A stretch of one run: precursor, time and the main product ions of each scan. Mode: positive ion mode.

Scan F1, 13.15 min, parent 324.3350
324.3350[100],
86.1005[52],
156.1426[4],
142.1284[3],
87.1032[2],
69.0732[2],
84.0854[1],
250.9895[1],
140.1117[1],
170.1604[1]

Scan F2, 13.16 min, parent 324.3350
324.3350[100],
86.1003[52],
156.1429[3],
142.1290[3],
87.1040[2],
112.0793[2],
140.1123[2],
250.9859[1],
84.0841[1]

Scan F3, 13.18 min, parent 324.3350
324.3349[100],
86.1005[49],
156.1423[2],
87.1025[2],
142.1281[2],
140.1105[2],
250.9837[2],
84.0852[2],
112.0805[1],
69.0739[1],
95.0898[1],
252.9600[1],
267.0272[1]

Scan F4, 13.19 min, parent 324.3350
324.3348[100],
86.1005[48],
156.1432[3],
87.1021[2],
140.1107[2],
112.0797[2],
142.1268[1],
250.9775[1],
84.0850[1],
267.0135[1]

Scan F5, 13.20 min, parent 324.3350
324.3350[100],
86.1001[44],
267.0203[4],
250.9926[4],
250.9721[3],
156.1424[3],
87.1038[2],
84.0863[2],
252.9600[2],
283.0595[1],
282.0572[1],
268.0250[1],
140.1162[1],
142.1262[1]

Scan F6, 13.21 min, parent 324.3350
324.3349[100],
86.1004[39],
250.9908[5],
267.0114[2],
248.9966[2],
283.0581[2],
156.1424[2],
142.1272[2],
87.1052[2],
84.0815[1],
267.0372[1],
249.9913[1],
140.1169[1],
269.0089[1]

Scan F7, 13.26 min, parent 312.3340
312.3345[100],
116.1118[10],
102.0952[5],
72.0480[4],
130.1281[3],
100.0795[3],
144.1433[1],
114.0953[1],
71.0907[1]

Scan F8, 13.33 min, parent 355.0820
250.9747[100],
73.0508[88],
267.0063[69],
268.9900[37],
252.9567[36],
313.3399[30],
268.0080[27],
88.0253[17],
222.9436[12],
207.0415[11],
251.9733[11],
99.0693[7],
253.9500[7],
74.0481[6]

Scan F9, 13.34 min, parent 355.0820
250.9776[100],
267.0058[88],
73.0502[81],
252.9635[40],
313.3350[22],
251.9774[18],
269.0125[18],
222.9436[16],
269.9870[13],
254.9381[12],
267.9958[11],
268.0210[10],
121.1025[10],
116.0502[9]

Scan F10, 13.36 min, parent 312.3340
312.3349[100],
116.1100[13],
102.0936[5],
130.1286[4],
88.0781[4],
100.0810[3],
144.1447[3],
85.1031[2],
70.0694[2],
106.0931[2],
72.0500[1],
206.9943[1],
100.0734[1],
251.9789[1]

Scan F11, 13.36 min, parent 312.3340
312.3338[100],
116.1123[10],
102.0979[6],
100.0795[5],
130.1243[5],
72.0479[4],
106.0876[3],
182.9523[2],
81.0713[2],
298.3109[2],
86.0635[2],
184.1762[1],
71.0897[1],
277.1742[1]

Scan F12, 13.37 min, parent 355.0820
73.0511[100],
267.0064[92],
250.9758[74],
252.9558[71],
268.9880[43],
251.9759[33],
326.9713[18],
306.3794[16],
165.9829[12],
269.9900[12],
343.1629[11],
119.0887[10],
166.9922[7],
252.9852[7]

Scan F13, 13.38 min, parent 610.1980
267.0071[100],
281.0591[60],
221.0914[51],
355.0792[38],
400.9946[30],
147.0703[30],
268.9891[30],
73.0504[23],
149.0504[19],
268.0077[18],
326.9742[13],
265.0276[10],
282.0614[10],
356.0792[9]

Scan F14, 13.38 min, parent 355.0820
250.9787[100],
73.0509[96],
267.0078[83],
252.9597[42],
251.9770[33],
324.9945[27],
268.0062[22],
222.9408[21],
116.0577[17],
253.9523[13],
254.9289[12],
269.0011[11],
97.0469[10],
265.0128[10]

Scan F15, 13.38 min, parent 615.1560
615.1547[100],
270.9952[2],
269.0086[1],
577.3495[1],
267.0070[1],
359.0732[1],
224.0875[1],
149.0704[1],
281.0541[1],
283.0511[1]

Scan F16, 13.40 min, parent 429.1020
230.2553[100],
147.0693[77],
324.9929[51],
73.0495[50],
149.0543[45],
415.1596[33],
212.2461[30],
416.1602[27],
341.0260[22],
207.0379[19],
325.9926[18],
231.2627[14],
148.0672[11],
207.0248[10]

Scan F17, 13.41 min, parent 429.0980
147.0687[100],
149.0492[81],
230.2541[77],
324.9979[68],
212.2444[62],
415.1583[54],
73.0512[35],
341.0235[32],
416.1661[24],
325.9937[21],
343.0232[19],
326.9689[19],
231.2533[18],
81.0718[14]

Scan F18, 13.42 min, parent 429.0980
147.0688[100],
230.2549[81],
324.9954[77],
415.1595[61],
149.0503[53],
73.0527[34],
212.2419[33],
416.1642[30],
207.0400[25],
341.0180[23],
150.0484[21],
326.9706[19],
81.0743[17],
325.9965[17]

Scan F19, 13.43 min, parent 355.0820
186.1908[100],
267.0067[42],
73.0515[38],
116.0575[37],
250.9759[34],
88.0252[33],
88.0794[31],
79.0584[21],
102.0960[20],
313.3335[18],
251.9660[13],
81.0723[12],
229.2474[12],
187.1977[11]

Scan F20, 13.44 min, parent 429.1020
230.2540[100],
415.1661[97],
147.0721[95],
207.0396[67],
416.1581[46],
402.1396[41],
105.0693[38],
95.0917[36],
325.0023[33],
312.3013[26],
73.0513[21],
326.9661[19],
107.0890[19],
81.0743[16]

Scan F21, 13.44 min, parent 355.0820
186.1916[100],
88.0776[28],
187.1903[22],
267.0081[21],
88.0266[15],
102.0922[13],
73.0531[13],
250.9743[11],
116.0581[11],
199.9750[11],
252.9639[9],
258.0374[8],
161.1371[8],
74.0635[7]

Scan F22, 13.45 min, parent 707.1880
707.1852[100],
327.0849[2],
454.2332[2],
281.0588[1],
354.3751[1],
580.3802[1],
200.0627[1],
537.3981[1],
328.0908[1],
163.1132[1],
453.2300[1],
329.0920[1],
283.0668[1],
304.9040[1]

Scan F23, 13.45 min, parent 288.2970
106.0893[100],
88.0796[70],
288.3013[31],
70.0690[24],
248.9872[11],
250.9714[11],
242.2447[10],
270.2898[8],
270.2674[6],
85.1060[5],
178.9928[5],
89.0882[4],
102.0970[4],
222.9471[4]

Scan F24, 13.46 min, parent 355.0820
186.1908[100],
88.0792[26],
102.0953[19],
187.1930[11],
250.9699[7],
88.0263[5],
116.1095[4],
116.0544[4],
271.2918[4],
109.1104[4],
103.1036[3],
270.2745[3],
123.1206[3],
73.0497[3]

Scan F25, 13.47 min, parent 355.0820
186.1917[100],
88.0794[32],
102.0962[20],
95.0867[10],
251.9721[7],
73.0496[7],
116.1116[7],
88.0251[6],
130.1238[5],
74.0668[5],
187.1924[5],
269.9856[4],
116.0594[4],
256.2728[4]

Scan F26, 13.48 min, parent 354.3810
354.3820[100],
186.1917[93],
102.0947[19],
88.0803[14],
187.1958[8],
116.1117[8],
73.0515[6],
250.9751[4],
186.2279[4],
88.0958[3],
74.0654[3],
312.3433[3],
85.1051[3],
252.9580[3]

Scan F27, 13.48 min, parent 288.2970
88.0795[100],
288.2979[99],
106.0927[64],
70.0699[27],
205.0191[16],
102.0957[12],
270.2934[11],
202.9995[11],
270.2674[9],
250.9720[7],
252.9617[7],
222.9443[6],
89.0863[5],
71.0866[4]

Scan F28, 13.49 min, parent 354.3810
354.3817[100],
186.1915[60],
88.0802[18],
102.0958[8],
187.1957[6],
252.9565[5],
116.1130[5],
187.2276[4],
256.2692[3],
312.3340[3],
250.9761[2],
74.0638[2],
73.0516[2],
122.0104[2]

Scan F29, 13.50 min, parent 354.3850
354.3813[100],
186.1907[99],
88.0799[25],
102.0961[23],
116.1095[11],
73.0507[8],
268.9895[7],
85.1046[7],
266.9996[6],
187.1926[6],
74.0623[6],
133.1032[5],
158.1646[4],
250.9831[4]

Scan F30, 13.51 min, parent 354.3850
354.3810[100],
186.1926[71],
73.0503[27],
88.0795[21],
102.0944[21],
267.0097[11],
312.3209[10],
187.1950[10],
182.0789[9],
107.0891[9],
95.0870[8],
312.3384[6],
168.1773[6],
89.0779[5]

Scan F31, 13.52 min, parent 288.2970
88.0801[100],
106.0901[87],
70.0689[52],
288.2996[46],
248.9861[16],
102.0943[15],
205.0241[14],
270.2818[11],
107.0871[9],
85.1072[9],
206.0191[6],
117.0632[5],
124.0930[5],
166.0731[4]

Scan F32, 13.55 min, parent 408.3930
240.2392[100],
380.3992[54],
212.2426[23],
212.2080[17],
241.2433[14],
254.2549[12],
86.0639[9],
230.2544[7],
381.4129[6],
408.3942[5],
114.0617[4],
381.3934[4],
213.2450[3],
95.0902[3]

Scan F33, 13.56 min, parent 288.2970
88.0806[100],
106.0889[50],
288.2981[25],
70.0692[24],
248.9972[13],
102.0938[13],
270.2873[8],
272.2957[6],
271.2862[6],
71.0868[4],
151.1227[4],
85.0999[4],
249.9912[4],
62.8903[4]

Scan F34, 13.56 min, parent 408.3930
240.2399[100],
380.3980[38],
212.2092[22],
212.2436[18],
254.2523[16],
381.4005[11],
241.2435[11],
230.2542[7],
408.3906[6],
256.2366[4],
72.0482[3],
114.0561[3],
95.0871[2]

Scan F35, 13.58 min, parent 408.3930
240.2392[100],
380.3976[43],
212.2454[22],
381.3988[20],
408.3932[18],
241.2388[16],
212.2052[16],
254.2548[9],
256.2314[5],
158.0750[4],
230.2455[4],
268.2385[4],
231.2615[4],
213.2054[3]

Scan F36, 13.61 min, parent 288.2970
88.0796[100],
106.0901[70],
288.2948[58],
70.0684[33],
270.2843[15],
151.1304[8],
248.9966[7],
244.2659[6],
246.1131[5],
106.1241[4],
192.9849[4],
242.2548[4],
109.9915[3],
219.0802[3]

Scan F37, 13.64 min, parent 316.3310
106.0921[100],
88.0808[86],
70.0693[48],
316.3320[35],
298.3176[24],
105.0700[11],
120.0901[9],
222.1322[8],
72.0825[7],
300.3208[7],
95.0948[6],
125.0569[6],
81.0757[5],
102.0939[5]

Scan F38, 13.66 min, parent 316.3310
88.0785[100],
316.3316[52],
106.0914[49],
70.0676[29],
102.0955[12],
213.1292[10],
77.0382[8],
67.0638[7],
301.2455[6],
89.0591[5],
91.0632[5],
136.9065[5],
90.0860[5],
264.1282[5]

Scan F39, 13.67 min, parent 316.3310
88.0788[100],
316.3298[83],
106.0908[59],
70.0679[28],
298.3184[20],
254.2791[18],
86.0660[17],
102.1117[14],
297.3098[10],
212.9618[9],
85.1017[8],
180.0720[7],
156.9215[7],
233.8923[7]

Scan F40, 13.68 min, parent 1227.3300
1227.3265[100],
1225.3296[8]

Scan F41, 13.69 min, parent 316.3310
106.0918[100],
88.0790[54],
70.0685[26],
298.3121[11],
71.0888[9],
298.0963[8],
102.0987[8],
236.1152[8],
91.0561[8],
272.3100[8],
299.3227[8],
85.1036[7],
245.1189[7],
112.1185[6]

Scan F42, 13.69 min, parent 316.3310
316.3306[100],
106.0881[86],
88.0820[49],
102.0964[19],
298.3205[14],
70.0707[13],
213.1139[12],
163.0229[10],
107.0936[8],
195.1157[7],
297.3112[5],
144.0854[5],
151.0660[5],
176.0869[5]

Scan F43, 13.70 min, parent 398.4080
230.2550[100],
212.2444[32],
231.2564[13],
213.1918[12],
95.0907[8],
213.2483[8],
380.3948[5],
231.2751[4],
81.0745[4],
147.1199[4],
119.0917[4],
93.0737[3],
161.1371[3],
67.0577[3]

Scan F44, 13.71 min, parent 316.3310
88.0776[100],
106.0898[61],
316.3308[47],
298.3109[38],
70.0690[25],
102.0943[21],
71.0896[11],
89.0806[9],
71.0544[7],
232.1139[6],
107.9444[5],
89.0906[5],
98.1024[5],
263.1194[5]

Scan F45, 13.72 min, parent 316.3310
88.0795[100],
316.3294[71],
70.0682[48],
106.0895[31],
102.0975[26],
298.3181[15],
269.1217[8],
213.1282[8],
77.0428[7],
212.1187[7],
277.0426[6],
107.0902[6],
125.0774[5],
129.0787[5]

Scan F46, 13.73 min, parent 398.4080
230.2546[100],
212.2442[19],
213.1911[13],
231.2597[11],
81.0730[5],
105.0733[4],
95.0892[4],
212.2050[4],
119.0893[3],
380.4037[3],
135.1211[2],
83.0887[2],
147.1214[2],
96.0936[2]

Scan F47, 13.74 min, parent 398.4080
230.2551[100],
212.2419[25],
231.2564[13],
213.1953[12],
147.1202[9],
133.1057[5],
91.0574[5],
121.1028[4],
95.0880[4],
212.2038[4],
213.2428[3],
380.4059[3],
161.1358[3],
109.1051[3]

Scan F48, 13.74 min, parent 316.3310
106.0903[100],
70.0687[87],
88.0801[70],
316.3336[54],
151.0827[10],
57.0772[9],
102.1004[6],
301.1443[6],
100.0788[5],
243.0986[5],
298.3247[5],
93.0735[5],
261.1271[5],
105.0393[5]

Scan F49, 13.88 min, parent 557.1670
557.1641[100],
539.3771[32],
541.3740[21],
200.0694[16],
197.0432[10],
540.3706[6],
396.6854[5],
333.1753[5],
541.5767[4],
212.0677[4],
280.1256[4],
283.0585[4],
537.3459[3],
269.1421[3]

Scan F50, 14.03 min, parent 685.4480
685.4503[100],
683.8792[1],
645.4456[1]

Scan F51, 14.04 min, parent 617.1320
617.1333[100],
266.0249[1]

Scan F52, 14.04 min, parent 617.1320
617.1340[100],
617.5452[1],
617.4817[1]

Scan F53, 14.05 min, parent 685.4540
685.4527[100],
665.1135[1],
635.6617[1],
81.0720[1],
510.2764[1],
328.2061[1],
559.3643[1],
617.5233[1],
646.5084[1],
261.1253[1],
436.1164[1]

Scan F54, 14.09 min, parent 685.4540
685.4530[100],
572.1838[3],
93.0765[1],
681.4708[1],
148.8088[1],
283.0756[1],
319.2297[1],
194.1795[1],
97.1097[1],
427.3115[1],
461.0828[1],
476.0193[1],
150.0525[1],
189.0315[1]

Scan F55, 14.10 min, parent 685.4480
685.4553[100],
516.0210[6],
268.0657[4],
447.1211[3],
177.1745[2],
268.0967[2],
305.0384[2],
516.3663[2],
442.3231[2],
564.2875[2],
678.6006[2],
623.9653[2],
311.3003[2],
608.1432[2]

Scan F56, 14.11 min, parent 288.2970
106.0896[100],
88.0801[76],
70.0696[32],
288.2978[30],
58.0739[20],
85.1039[13],
177.9828[12],
102.0959[9],
152.0681[7],
226.2610[6],
89.0826[6],
271.2916[6],
107.0877[5],
98.0910[5]

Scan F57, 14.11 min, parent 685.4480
685.4531[100],
73.0499[3],
479.2354[3],
191.1784[3],
394.2912[3],
651.4139[3],
669.6855[3],
474.3790[2],
91.0223[2],
635.3774[2],
192.0322[2],
105.0739[2],
383.3338[2],
525.2396[2]

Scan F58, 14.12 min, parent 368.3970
368.3996[100],
200.2071[81],
102.0940[19],
88.0802[18],
165.9832[9],
149.0482[8],
201.2118[6],
130.1241[4],
116.1118[4],
285.3102[3],
71.0528[3],
74.0719[3],
103.9550[3],
166.9862[2]

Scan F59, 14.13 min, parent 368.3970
368.3983[100],
200.2048[70],
88.0786[12],
102.0959[8],
326.9743[6],
200.2441[6],
166.9905[5],
324.3275[5],
201.2131[5],
92.0643[4],
144.1452[4],
256.2662[3],
285.3011[3],
250.9753[3]

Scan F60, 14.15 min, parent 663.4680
495.2763[100],
439.2168[90],
383.1492[42],
327.0858[38],
496.2795[38],
440.2158[26],
384.1546[10],
551.3434[9],
124.0910[6],
328.0901[4],
497.2922[4],
552.3364[3],
307.1213[3],
607.3982[3]

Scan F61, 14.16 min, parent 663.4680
495.2778[100],
439.2146[88],
383.1456[60],
327.0855[29],
496.2814[27],
440.2171[23],
551.3419[10],
384.1556[8],
328.0939[5],
552.3462[4],
124.0922[4],
133.0175[3],
307.1184[2],
441.2204[2]

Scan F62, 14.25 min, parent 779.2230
779.2250[100],
115.0769[1],
766.3203[1],
658.9402[1],
338.3021[1]

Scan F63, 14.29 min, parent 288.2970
88.0793[100],
106.0893[92],
288.2963[78],
70.0691[38],
248.9962[19],
250.9766[19],
270.2869[14],
222.9367[9],
179.0072[9],
89.0813[8],
71.0706[7],
267.0045[7],
268.9833[6],
228.1223[5]

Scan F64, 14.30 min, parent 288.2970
88.0793[100],
106.0914[75],
70.0688[36],
102.0959[26],
250.9854[24],
271.3000[17],
248.9973[17],
205.0221[15],
270.2879[11],
179.0041[10],
286.3039[10],
179.0580[8],
222.9372[7],
195.9986[7]

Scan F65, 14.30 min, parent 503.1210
281.0594[100],
265.0257[63],
147.0694[60],
326.9771[48],
149.0482[35],
282.0599[28],
248.9936[19],
73.0490[16],
283.0592[11],
327.9727[8],
221.0889[8],
151.0420[7],
324.9861[7],
185.0073[5]

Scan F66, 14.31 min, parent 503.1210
281.0582[100],
147.0707[43],
265.0266[41],
326.9726[35],
282.0609[31],
149.0495[29],
73.0512[14],
283.0590[13],
148.0676[12],
248.9948[9],
327.9741[7],
221.0935[6],
266.0186[6],
267.0216[6]

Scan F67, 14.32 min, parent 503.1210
281.0587[100],
147.0687[71],
265.0258[39],
149.0509[34],
282.0582[33],
326.9737[28],
248.9953[15],
283.0538[13],
73.0507[12],
266.0250[10],
148.0706[10],
221.0948[10],
299.0714[9],
207.0389[9]

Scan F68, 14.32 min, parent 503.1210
281.0587[100],
147.0703[58],
265.0302[46],
326.9749[39],
149.0518[27],
282.0582[25],
73.0495[18],
248.9929[10],
327.9777[10],
299.0657[7],
324.9976[7],
399.0159[6],
266.0302[5],
221.0901[5]

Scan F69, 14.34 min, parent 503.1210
281.0570[100],
265.0268[63],
147.0704[52],
326.9724[41],
149.0471[34],
282.0631[26],
283.0613[16],
73.0532[16],
327.9777[11],
249.0008[8],
266.0264[8],
221.0923[7],
150.0553[6],
73.0465[5]

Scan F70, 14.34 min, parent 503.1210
281.0594[100],
147.0717[79],
149.0503[70],
326.9777[44],
265.0268[33],
282.0609[26],
73.0500[18],
221.0945[17],
248.9909[17],
283.0528[15],
299.0725[13],
266.0294[12],
150.0636[10],
327.9785[10]

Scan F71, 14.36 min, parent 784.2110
784.2047[100],
495.2757[5],
782.2144[5],
124.0907[3],
551.3456[1],
439.2230[1]

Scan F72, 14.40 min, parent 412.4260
230.2546[100],
212.2435[27],
231.2581[16],
227.2065[8],
213.2459[4],
394.4108[3],
95.0887[3],
226.2202[2]

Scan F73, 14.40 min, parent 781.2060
781.2063[100],
780.2204[6],
781.4197[1],
780.5090[1]

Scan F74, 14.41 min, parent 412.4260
230.2546[100],
212.2432[28],
231.2581[12],
227.2065[11],
213.2467[4],
394.4133[3],
95.0898[2],
228.2114[2],
226.2218[2]

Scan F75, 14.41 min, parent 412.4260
230.2549[100],
212.2441[26],
231.2579[13],
227.2098[8],
394.4164[3],
213.2454[3],
226.2220[2],
228.2120[2]

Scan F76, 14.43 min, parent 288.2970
88.0800[100],
106.0893[53],
70.0687[30],
88.0727[25],
288.2939[23],
270.2977[7],
250.9785[6],
271.2908[6],
95.0894[6],
248.9960[5],
102.1031[4],
227.2545[4],
118.0858[4],
89.0803[4]

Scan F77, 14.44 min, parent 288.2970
88.0791[100],
106.0899[95],
70.0679[42],
288.3010[34],
89.0836[23],
270.2854[14],
186.0539[12],
86.1100[10],
248.9905[10],
102.0866[9],
102.0922[8],
178.9740[8],
250.9706[7],
151.9018[7]

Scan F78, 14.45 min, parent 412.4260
230.2547[100],
212.2435[25],
231.2582[15],
227.2081[10],
213.2465[3],
95.0904[2],
394.4149[2]

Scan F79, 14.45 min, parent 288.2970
88.0797[100],
106.0910[77],
288.2992[36],
70.0683[34],
250.9815[14],
107.0847[10],
270.2830[10],
102.0864[9],
106.9315[8],
108.0827[7],
85.1039[6],
205.0083[6],
85.9368[4],
248.9887[4]

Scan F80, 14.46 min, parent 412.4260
230.2550[100],
212.2441[29],
231.2587[15],
227.2085[10],
213.2453[6],
394.4106[2],
226.2241[2]

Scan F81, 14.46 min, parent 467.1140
467.1086[100],
270.2897[49],
298.3196[48],
200.2427[25],
299.3211[22],
102.0967[22],
228.2730[14],
281.1525[10],
252.2717[8],
294.1922[6],
271.2859[5],
116.1087[5],
240.2354[5],
431.1319[5]

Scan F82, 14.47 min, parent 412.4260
230.2545[100],
212.2438[29],
231.2585[13],
227.2067[9],
213.2462[4],
226.2189[3],
95.0897[2]

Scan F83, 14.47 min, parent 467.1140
467.1129[100],
298.3183[36],
270.2853[33],
200.2437[15],
299.3239[9],
250.9559[5],
240.2389[4],
116.1157[4],
228.2760[4],
461.0480[3],
271.2926[3],
102.0974[3],
355.3870[3],
332.0086[2]

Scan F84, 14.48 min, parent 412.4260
230.2547[100],
212.2445[26],
231.2578[10],
227.2064[8],
213.2480[3],
95.0908[2],
394.4079[2]

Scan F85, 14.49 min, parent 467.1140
467.1121[100],
298.3171[63],
200.2426[21],
270.2851[19],
299.3178[11],
102.0952[8],
228.2745[6],
271.2891[5],
451.2182[3],
404.0962[2],
278.1006[2],
272.3006[2],
430.1427[2],
81.0717[2]

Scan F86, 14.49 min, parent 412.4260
230.2539[100],
212.2436[24],
231.2587[10],
227.2074[10],
213.2498[4],
394.4117[3],
95.0892[2],
85.1047[2]

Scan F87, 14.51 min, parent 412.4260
230.2546[100],
212.2436[33],
231.2561[10],
227.2079[10],
213.2471[3],
228.2197[3]

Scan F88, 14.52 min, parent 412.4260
230.2541[100],
212.2440[21],
116.0577[11],
95.0891[9],
231.2566[7],
227.2133[5],
87.0550[3],
88.0226[3],
81.0719[2]

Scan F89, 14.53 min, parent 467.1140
298.3168[100],
467.1143[85],
270.2871[35],
228.2738[29],
280.3052[13],
200.2428[12],
299.3167[10],
271.2891[10],
326.8999[10],
116.1113[10],
459.2322[9],
111.0479[8],
461.1981[7],
287.1454[7]

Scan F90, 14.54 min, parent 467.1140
298.3136[100],
200.2449[59],
299.3227[41],
270.2933[17],
201.2586[13],
228.2775[11],
293.6962[10],
271.2865[10],
270.2715[10],
252.2748[9],
256.2698[8],
334.0106[7],
88.0821[7],
116.1148[7]

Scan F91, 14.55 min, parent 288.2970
88.0796[100],
106.0913[59],
70.0705[20],
270.2854[10],
250.9837[7],
121.9101[7],
280.9888[7],
111.9802[6],
132.9837[6],
124.0880[6],
148.9878[5],
102.0979[5],
107.0659[4],
174.0868[4]
